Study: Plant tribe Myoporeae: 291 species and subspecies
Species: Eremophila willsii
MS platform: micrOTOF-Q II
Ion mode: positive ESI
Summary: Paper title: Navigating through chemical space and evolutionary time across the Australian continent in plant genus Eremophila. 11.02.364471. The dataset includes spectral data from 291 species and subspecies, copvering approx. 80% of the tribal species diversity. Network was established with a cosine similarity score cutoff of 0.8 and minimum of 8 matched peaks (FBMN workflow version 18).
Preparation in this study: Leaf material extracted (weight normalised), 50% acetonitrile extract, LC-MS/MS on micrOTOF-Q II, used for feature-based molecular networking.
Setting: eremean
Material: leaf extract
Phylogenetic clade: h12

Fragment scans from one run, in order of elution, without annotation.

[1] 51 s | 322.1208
69.0333 114; 85.0286 167; 91.0408 92; 97.0315 94; 142.0649 397; 144.0805 264; 145.0810 59; 160.0757 999; 161.0776 192; 204.0770 81

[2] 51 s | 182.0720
77.0396 98; 79.0540 109; 91.0537 999; 92.0591 77; 95.0500 298; 107.0447 108; 119.0510 461; 120.0511 97; 123.0427 278; 136.0755 347

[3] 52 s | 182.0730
69.0323 166; 77.0377 169; 85.0269 87; 91.0541 999; 95.0488 373; 107.0480 161; 119.0475 380; 123.0441 249; 136.0741 450; 147.0444 81

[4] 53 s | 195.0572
77.0389 503; 79.0541 150; 81.0700 131; 91.0548 402; 93.0709 328; 103.0529 271; 105.0451 78; 105.0705 80; 121.0641 999; 149.0594 243

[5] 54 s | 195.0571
77.0376 452; 81.0686 181; 91.0539 605; 93.0693 531; 95.0494 95; 103.0561 265; 121.0648 999; 122.0675 110; 131.0469 92; 149.0604 187

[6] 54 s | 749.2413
149.0600 59; 163.0600 34; 167.0711 58; 177.0532 102; 195.0649 999; 196.0675 95; 213.0762 751; 214.0797 87; 357.1208 33; 375.1283 32

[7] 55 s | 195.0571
77.0386 417; 81.0703 144; 91.0542 565; 93.0716 407; 95.0472 103; 103.0554 282; 121.0654 999; 122.0682 97; 131.0472 112; 149.0602 203

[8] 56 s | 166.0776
77.0389 260; 79.0576 121; 91.0542 290; 92.0656 53; 93.0698 155; 94.0746 39; 103.0545 496; 109.0975 38; 120.0811 999; 121.0657 280

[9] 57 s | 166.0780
77.0400 308; 79.0521 126; 91.0546 432; 93.0695 94; 103.0559 550; 104.0642 59; 107.0489 85; 120.0814 999; 121.0643 324; 122.0679 69

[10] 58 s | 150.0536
65.0386 117; 77.0385 999; 78.0459 81; 79.0572 80; 81.0696 78; 91.0544 589; 92.0616 63; 95.0514 85; 103.0532 141; 121.0639 149

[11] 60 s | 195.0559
77.0379 271; 79.0530 84; 81.0336 120; 81.0698 164; 91.0535 399; 93.0700 285; 103.0537 179; 105.0681 77; 121.0649 999; 149.0599 144

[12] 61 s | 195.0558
77.0378 470; 79.0562 115; 81.0696 202; 91.0541 479; 93.0703 342; 95.0485 68; 103.0544 271; 121.0650 999; 122.0689 104; 149.0599 245

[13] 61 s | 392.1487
121.0719 71; 149.0592 999; 159.0403 59; 163.0723 68; 167.0722 243; 177.0539 600; 178.0545 65; 178.0856 62; 179.0699 83; 195.0657 495

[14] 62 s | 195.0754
77.0375 309; 79.0530 140; 81.0359 77; 81.0701 189; 91.0543 569; 93.0692 449; 103.0550 256; 121.0647 999; 122.0634 84; 149.0617 153

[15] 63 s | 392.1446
119.0457 92; 121.0673 133; 149.0597 999; 167.0721 196; 177.0542 544; 178.0631 71; 179.0736 165; 195.0647 587; 196.0678 77; 197.0813 105

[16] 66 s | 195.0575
77.0391 325; 79.0553 171; 81.0706 109; 91.0545 450; 93.0687 416; 103.0544 172; 105.0657 108; 107.0500 75; 121.0652 999; 149.0617 238

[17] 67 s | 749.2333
149.0579 100; 163.0588 32; 167.0695 67; 177.0538 103; 195.0649 999; 196.0696 99; 213.0759 748; 214.0777 84

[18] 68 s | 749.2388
149.0596 67; 167.0698 78; 177.0571 104; 195.0653 999; 196.0667 97; 213.0762 724; 214.0788 70

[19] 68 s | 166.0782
77.0392 227; 79.0552 88; 81.0701 78; 91.0552 242; 93.0698 163; 103.0539 594; 104.0590 53; 105.0448 60; 120.0808 999; 121.0664 269

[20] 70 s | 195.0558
77.0387 459; 79.0536 135; 81.0688 142; 91.0543 486; 93.0699 355; 103.0539 228; 105.0451 99; 105.0685 88; 121.0657 999; 149.0598 238

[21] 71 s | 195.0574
77.0382 495; 79.0518 127; 81.0354 74; 81.0708 80; 91.0542 422; 93.0698 349; 103.0551 303; 121.0644 999; 122.0676 84; 149.0603 126

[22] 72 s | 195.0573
77.0387 512; 79.0543 109; 81.0696 233; 91.0539 499; 93.0701 428; 103.0548 227; 105.0664 75; 121.0652 999; 122.0694 77; 149.0596 330

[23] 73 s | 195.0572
77.0386 524; 79.0547 95; 81.0324 83; 81.0692 117; 91.0545 512; 93.0697 345; 103.0538 266; 121.0649 999; 122.0661 110; 149.0594 280

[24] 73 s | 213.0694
77.0388 133; 81.0355 76; 81.0678 131; 91.0554 253; 93.0710 260; 94.0709 63; 103.0513 184; 121.0647 999; 131.0462 115; 149.0589 251

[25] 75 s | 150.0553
65.0372 77; 77.0377 999; 78.0445 116; 81.0716 64; 91.0542 624; 93.0683 303; 95.0476 117; 103.0546 178; 105.0481 63; 121.0652 376

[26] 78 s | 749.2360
149.0605 70; 167.0697 67; 177.0548 91; 195.0656 999; 196.0687 104; 213.0759 777; 214.0794 83; 357.1184 33

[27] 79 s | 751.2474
149.0596 72; 163.0589 33; 167.0703 51; 177.0540 106; 195.0652 999; 196.0684 186; 213.0761 816; 214.0795 140; 215.0827 36; 357.1164 39

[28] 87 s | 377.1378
81.0711 145; 109.0662 144; 135.0795 298; 137.0619 122; 151.0743 461; 161.0621 187; 179.0698 999; 180.0725 209; 197.0788 143; 215.0941 426

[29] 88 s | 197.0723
79.0554 337; 81.0698 999; 91.0543 168; 93.0681 113; 103.0557 124; 105.0692 498; 121.0630 135; 133.0659 404; 135.0798 324; 161.0602 198

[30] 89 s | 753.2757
177.0545 75; 179.0713 582; 180.0753 122; 195.0669 281; 197.0824 999; 198.0928 121; 213.0770 203; 215.0917 726; 216.0953 106; 359.1355 103

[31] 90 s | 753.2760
179.0701 802; 180.0849 81; 195.0668 331; 197.0817 999; 198.0833 147; 213.0745 243; 215.0921 768; 325.1229 94; 359.1347 105; 360.1247 66

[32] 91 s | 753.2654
179.0700 773; 180.0724 95; 195.0611 254; 196.0662 72; 197.0791 999; 198.0815 140; 213.0762 241; 215.0927 592; 359.1346 186; 377.1432 79

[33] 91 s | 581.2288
145.0592 34; 188.0697 519; 189.0697 59; 197.0789 47; 205.0961 999; 206.1010 143; 207.1063 34

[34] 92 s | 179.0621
77.0404 257; 79.0541 808; 81.0690 393; 103.0537 360; 105.0698 999; 115.0543 270; 118.0416 295; 133.0670 304; 146.0373 225; 161.0588 362

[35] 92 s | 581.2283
146.0832 37; 179.0680 63; 188.0710 490; 189.0705 55; 203.1252 36; 205.0949 999; 206.0956 109; 215.0880 36

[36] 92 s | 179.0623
77.0374 345; 79.0543 500; 81.0700 206; 90.0454 156; 91.0547 204; 103.0537 173; 105.0697 999; 133.0648 430; 135.0780 159; 161.0595 354

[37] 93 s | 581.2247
146.0642 75; 159.1251 36; 188.0703 544; 189.0768 192; 205.0982 999; 206.1062 102; 413.0213 42

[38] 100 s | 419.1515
81.0709 88; 135.0770 150; 151.0758 526; 152.0801 75; 161.0629 145; 179.0706 967; 180.0747 243; 197.0811 999; 198.0867 152; 239.0891 113

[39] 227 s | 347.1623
81.0691 119; 85.0303 46; 121.1007 94; 123.1139 51; 139.1107 92; 145.0556 67; 167.1061 82; 185.1171 999; 186.1201 105

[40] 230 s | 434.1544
149.0584 659; 151.0752 116; 159.0439 113; 167.0695 184; 177.0544 999; 178.0577 145; 179.0703 361; 195.0660 491; 197.0778 329; 339.1074 130

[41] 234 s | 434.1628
85.0297 115; 145.0497 90; 149.0602 546; 159.0433 184; 177.0541 999; 178.0674 104; 179.0693 469; 195.0661 438; 197.0818 176; 321.0948 133

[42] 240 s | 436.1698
85.0292 118; 145.0591 78; 151.0733 231; 161.0580 80; 167.0592 63; 177.0549 140; 179.0702 999; 180.0718 180; 195.0586 71; 197.0782 298

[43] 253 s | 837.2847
179.0694 346; 197.0828 840; 239.0933 635; 240.0953 96; 257.1021 999; 258.1058 127; 323.1081 108; 341.1327 122; 383.1296 137; 419.1488 96

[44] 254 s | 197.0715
79.0553 108; 81.0696 999; 82.0719 73; 93.0698 65; 95.0832 75; 105.0687 315; 118.0518 48; 121.0641 53; 133.0665 222; 161.0597 77

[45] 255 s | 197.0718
77.0377 48; 79.0540 194; 81.0690 999; 82.0700 66; 93.0875 65; 95.0903 63; 105.0697 336; 109.0634 82; 151.0756 107; 161.0603 98

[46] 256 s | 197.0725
79.0524 205; 81.0693 999; 82.0738 86; 93.0666 68; 95.0881 60; 99.0054 60; 105.0687 189; 123.0783 71; 133.0654 90; 151.0774 74

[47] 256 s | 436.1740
81.0716 46; 127.0460 39; 133.0664 61; 151.0743 361; 161.0601 72; 177.0507 39; 179.0701 999; 180.0779 82; 197.0777 379; 239.0939 81

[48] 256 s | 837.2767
179.0707 394; 197.0817 999; 239.0875 628; 240.0979 100; 257.1031 869; 258.1025 108; 323.1109 165; 341.1245 172; 383.1360 84; 401.1435 109

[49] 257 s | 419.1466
81.0686 140; 109.0643 100; 151.0749 690; 152.0762 54; 161.0595 172; 179.0703 999; 180.0735 123; 197.0815 837; 198.0850 119; 239.0922 165

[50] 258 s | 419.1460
81.0726 78; 109.0672 83; 133.0649 111; 151.0754 527; 161.0590 157; 179.0721 999; 180.0762 132; 197.0807 981; 198.0833 86; 239.0933 127

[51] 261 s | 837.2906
179.0707 341; 197.0806 999; 198.0831 121; 239.0915 523; 240.0939 91; 257.1021 745; 258.1045 77; 323.1099 68; 341.1217 144; 401.1430 73

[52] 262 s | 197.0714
67.0530 53; 79.0538 112; 81.0692 999; 91.0547 56; 103.0531 71; 105.0693 315; 115.0529 84; 133.0615 137; 151.0716 75; 161.0571 60

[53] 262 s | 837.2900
179.0687 331; 197.0802 999; 198.0833 104; 239.0912 602; 240.0977 71; 257.1018 766; 258.1058 108; 323.1148 74; 341.1225 194; 401.1429 81

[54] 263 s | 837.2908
179.0694 383; 197.0818 995; 198.0831 115; 239.0915 710; 257.1020 999; 258.1036 131; 323.1116 86; 341.1235 165; 383.1350 82; 401.1430 113

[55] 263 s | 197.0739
77.0390 49; 79.0543 131; 81.0697 999; 82.0755 81; 93.0684 56; 96.0889 59; 105.0702 195; 123.0781 49; 133.0652 159; 151.0749 89

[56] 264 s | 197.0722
71.0137 74; 77.0378 89; 79.0530 204; 81.0696 999; 82.0714 51; 95.0863 50; 105.0703 337; 133.0635 113; 134.0640 63; 151.0749 80

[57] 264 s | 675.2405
151.0697 138; 169.0873 48; 179.0695 753; 197.0802 999; 198.0846 152; 221.0771 53; 239.0918 422; 257.1060 268; 323.1218 75; 435.1606 54

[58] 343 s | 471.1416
71.0497 277; 85.0277 470; 103.0376 33; 129.0549 229; 145.0494 31; 147.0652 59; 163.0402 999; 164.0434 58; 181.0503 36; 325.0900 111

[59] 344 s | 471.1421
71.0493 305; 85.0284 471; 129.0557 227; 147.0674 71; 163.0394 999; 164.0435 103; 181.0534 35; 325.0982 139

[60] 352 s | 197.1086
91.0547 403; 92.0579 102; 93.0714 326; 105.0698 656; 107.0853 726; 119.0840 132; 133.1025 999; 135.1160 198; 161.0981 162; 179.1151 234

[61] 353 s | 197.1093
81.0685 134; 91.0537 463; 93.0694 337; 105.0700 552; 107.0853 999; 133.1012 920; 134.1104 141; 135.1195 271; 161.0949 339; 179.1057 310

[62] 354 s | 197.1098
79.0540 177; 91.0557 452; 93.0708 217; 95.0497 146; 105.0700 559; 107.0858 787; 133.1015 999; 135.1178 128; 161.0921 228; 179.1054 246

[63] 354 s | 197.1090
79.0550 144; 91.0538 406; 93.0707 195; 95.0487 175; 105.0698 571; 107.0856 420; 119.0851 138; 133.1008 999; 161.0983 200; 179.1071 191

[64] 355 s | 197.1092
67.0543 170; 91.0538 491; 93.0692 351; 105.0702 555; 107.0874 613; 108.0898 149; 119.0862 221; 133.1028 999; 161.0953 257; 179.1097 212

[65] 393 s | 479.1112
85.0281 100; 127.0387 35; 317.0656 999; 318.0691 170

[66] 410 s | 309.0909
83.0506 56; 89.0423 54; 117.0357 63; 119.0890 47; 127.0405 54; 145.0256 128; 147.0456 210; 163.0395 999; 163.1450 52; 164.0439 66

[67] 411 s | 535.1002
70.0648 73; 85.0268 113; 99.0512 55; 127.0376 236; 145.0523 57; 159.0223 97; 231.0614 106; 287.0565 999; 288.0620 119; 289.0927 54

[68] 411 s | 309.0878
79.0759 60; 81.0236 52; 93.0991 50; 121.1043 104; 135.0459 94; 145.0293 100; 147.0417 131; 163.0392 999; 164.0420 79; 169.1298 48

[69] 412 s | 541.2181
93.0734 129; 121.1017 999; 122.1068 133; 123.1150 131; 149.0607 231; 149.0965 531; 167.1062 285; 177.0548 576; 195.0618 156; 311.1501 310

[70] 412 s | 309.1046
81.0318 60; 93.0708 74; 135.0446 115; 145.0239 92; 147.0604 52; 149.0959 68; 163.0393 999; 164.0422 152; 167.1058 54

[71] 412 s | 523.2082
93.0699 326; 121.1007 999; 149.0968 598; 159.0440 140; 167.1061 295; 177.0555 485; 195.0649 213; 293.1332 283; 297.1391 132; 311.1469 295

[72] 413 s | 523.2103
93.0711 289; 107.0859 199; 121.1017 999; 122.1038 185; 149.0615 199; 149.0959 649; 167.1063 440; 177.0557 659; 293.1357 216; 311.1523 232

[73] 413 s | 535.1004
85.0302 99; 97.0405 52; 99.0430 45; 105.0161 107; 109.0276 83; 127.0401 195; 145.0504 92; 159.0373 107; 287.0563 999; 288.0603 117

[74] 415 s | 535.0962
85.0263 62; 109.0270 82; 127.0380 133; 145.0486 60; 147.0271 34; 159.0274 79; 213.0421 46; 231.0536 78; 287.0561 999; 288.0635 150

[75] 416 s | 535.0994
85.0276 102; 105.0167 61; 109.0260 67; 127.0397 132; 145.0560 43; 159.0298 98; 231.0482 38; 287.0552 999; 288.0600 172

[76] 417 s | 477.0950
85.0258 54; 163.0425 75; 301.0712 999; 302.0785 129; 317.0653 101

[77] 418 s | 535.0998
69.0328 59; 85.0297 109; 97.0265 55; 99.0464 53; 109.0280 108; 127.0386 216; 145.0503 103; 159.0275 142; 287.0573 999; 288.0586 266

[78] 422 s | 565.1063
69.0340 56; 85.0292 85; 109.0321 68; 127.0430 314; 145.0454 85; 159.0257 122; 177.0502 57; 317.0671 999; 318.0817 124; 319.0625 52

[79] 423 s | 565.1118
85.0281 85; 97.0289 38; 99.0427 35; 105.0179 30; 109.0269 34; 127.0375 203; 159.0290 56; 317.0658 999; 318.0703 191; 399.2219 32

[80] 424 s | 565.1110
85.0283 90; 105.0149 98; 109.0279 45; 127.0385 177; 145.0495 124; 146.0491 37; 159.0332 48; 317.0668 999; 318.0684 184; 319.0777 51

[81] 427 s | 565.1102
85.0285 46; 105.0186 37; 109.0275 111; 127.0397 135; 145.0501 65; 159.0311 58; 231.0466 57; 317.0656 999; 318.0716 119; 319.0721 36

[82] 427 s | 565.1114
81.0324 52; 85.0278 64; 105.0258 35; 109.0290 48; 127.0375 150; 145.0482 72; 159.0290 55; 317.0663 999; 318.0697 180; 319.0700 34

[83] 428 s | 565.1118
85.0290 72; 105.0187 42; 109.0293 56; 127.0401 169; 145.0515 47; 159.0289 45; 231.0477 40; 317.0646 999; 318.0685 156

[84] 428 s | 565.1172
81.0331 42; 85.0290 147; 105.0166 47; 109.0282 66; 127.0386 188; 145.0524 104; 159.0300 55; 317.0664 999; 318.0697 240; 319.0712 43

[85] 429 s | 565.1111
85.0296 67; 109.0291 84; 127.0383 160; 145.0479 74; 159.0302 85; 231.0480 34; 317.0656 999; 318.0710 179

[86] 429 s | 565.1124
81.0334 38; 85.0287 67; 105.0183 44; 109.0284 64; 127.0395 193; 145.0484 53; 159.0324 91; 231.0483 34; 317.0662 999; 318.0688 127

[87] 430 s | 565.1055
85.0266 97; 105.0185 66; 109.0295 69; 127.0392 179; 145.0500 69; 159.0300 88; 231.0490 36; 317.0667 999; 318.0659 219; 319.0708 38

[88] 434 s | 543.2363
121.1000 211; 123.1170 368; 127.0361 145; 149.0921 145; 151.1117 123; 169.1234 999; 175.0334 180; 177.0556 839; 195.0638 128; 331.1702 347

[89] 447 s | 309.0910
79.0539 61; 83.0486 32; 89.0447 33; 117.0337 43; 135.0410 117; 145.0294 153; 146.0321 40; 163.0405 999; 164.0464 124

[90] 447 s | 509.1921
107.0802 55; 145.0285 42; 163.0384 999; 164.0400 101; 177.0563 57; 181.0562 72; 185.1125 188; 307.0862 66; 325.0875 168; 326.1087 50

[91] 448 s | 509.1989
153.1103 52; 163.0389 999; 164.0413 113; 181.0485 39; 181.0839 38; 185.1170 105; 207.1213 48; 307.0713 68; 325.0990 83

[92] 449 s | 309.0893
89.0385 38; 135.0450 65; 145.0293 106; 163.0395 999; 164.0430 103

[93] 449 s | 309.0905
83.0478 42; 117.0327 82; 135.0425 81; 145.0269 105; 163.0395 999; 164.0422 131

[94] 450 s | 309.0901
89.0375 38; 117.0350 51; 135.0459 113; 145.0291 115; 163.0389 999; 164.0425 146

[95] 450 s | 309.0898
83.0496 30; 89.0394 37; 117.0328 51; 135.0423 99; 145.0274 100; 163.0388 999; 164.0428 103

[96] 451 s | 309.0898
89.0372 38; 117.0308 70; 135.0431 116; 145.0282 105; 163.0392 999; 164.0407 99

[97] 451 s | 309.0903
117.0345 44; 135.0457 102; 145.0295 133; 163.0395 999; 164.0418 104

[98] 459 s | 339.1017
69.0322 50; 85.0284 73; 97.0346 38; 117.0331 47; 145.0275 327; 177.0557 999; 178.0617 107

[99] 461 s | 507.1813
85.0371 33; 97.0276 55; 131.0457 33; 145.0312 54; 177.0554 999; 178.0592 165; 195.0644 44; 321.0942 62; 339.1054 353; 345.7532 34

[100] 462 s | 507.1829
99.0764 45; 115.0339 35; 131.0473 78; 145.0270 53; 163.0390 40; 177.0560 999; 178.0600 122; 321.0978 43; 339.1043 240; 340.1143 75

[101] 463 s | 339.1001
85.0289 40; 97.0283 100; 117.0358 39; 145.0294 300; 177.0549 999; 178.0602 109; 195.0638 32

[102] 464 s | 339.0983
85.0284 54; 97.0272 60; 117.0339 44; 145.0293 260; 146.0357 38; 149.0602 37; 177.0556 999; 178.0564 113; 179.0573 34

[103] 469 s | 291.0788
89.0346 41; 117.0323 81; 121.0604 37; 135.0438 223; 136.0538 36; 145.0318 237; 146.0326 39; 163.0388 999; 164.0421 70; 291.0828 39

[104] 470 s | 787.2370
163.0429 146; 164.0452 52; 291.0872 434; 292.0886 66; 309.0967 999; 310.0980 179

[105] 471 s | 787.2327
163.0411 152; 164.0416 46; 291.0878 390; 292.0818 40; 309.0957 999; 310.1038 136

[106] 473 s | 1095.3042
163.0361 37; 291.0838 226; 292.0873 55; 309.0977 999; 310.0983 252; 311.1130 45; 617.1843 34; 718.4911 31

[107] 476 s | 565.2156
97.0692 33; 177.0545 999; 178.0568 103; 195.0628 51; 287.0510 39; 321.0861 72; 339.1119 170; 340.1483 39; 508.2542 34

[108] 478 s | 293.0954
105.0684 54; 119.0546 174; 135.0512 57; 145.0243 53; 147.0443 999; 148.0428 105; 163.0437 300; 164.0397 60

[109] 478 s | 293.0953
83.0489 71; 119.0489 174; 135.0407 48; 145.0323 42; 147.0464 999; 148.0458 151; 163.0388 319; 164.1351 47; 175.1368 49

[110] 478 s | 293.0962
85.0515 46; 119.0474 212; 135.0549 66; 145.0345 55; 147.0440 999; 148.0476 160; 163.0365 248; 164.0566 58; 177.1872 40

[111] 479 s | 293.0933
91.0581 47; 119.0481 211; 145.0275 51; 147.0449 999; 148.0467 204; 163.0394 157; 164.0472 61

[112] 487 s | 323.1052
85.0282 52; 107.0473 58; 117.0332 55; 145.0287 508; 149.0531 70; 163.0372 218; 177.0537 999; 178.0546 106; 195.0803 68; 211.1024 55

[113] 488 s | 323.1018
81.0394 52; 117.0313 72; 145.0283 449; 149.0683 59; 163.0392 122; 164.0367 42; 177.0549 999; 178.0590 98; 287.1969 39

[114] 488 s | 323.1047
81.0318 92; 81.0864 49; 89.0352 95; 117.0331 121; 145.0289 554; 146.0600 72; 149.0613 61; 163.0371 346; 177.0556 999; 178.0588 126

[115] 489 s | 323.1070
83.0866 43; 103.0722 43; 107.0480 57; 117.0326 127; 145.0278 596; 149.0770 55; 163.0386 247; 177.0555 999; 177.1439 52; 178.0593 94

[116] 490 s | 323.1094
81.0704 47; 97.0241 51; 117.0322 59; 145.0294 463; 146.0282 61; 163.0399 545; 177.0552 999; 178.0590 113

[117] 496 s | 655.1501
175.0389 55; 207.0653 999; 208.0663 145; 209.0601 41; 287.0630 165; 334.0960 50; 351.1009 94; 369.1233 146; 370.1071 46

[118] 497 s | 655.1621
175.0372 79; 175.0646 64; 207.0661 999; 208.0684 144; 287.0508 340; 325.0907 68; 351.1033 50; 369.1198 150
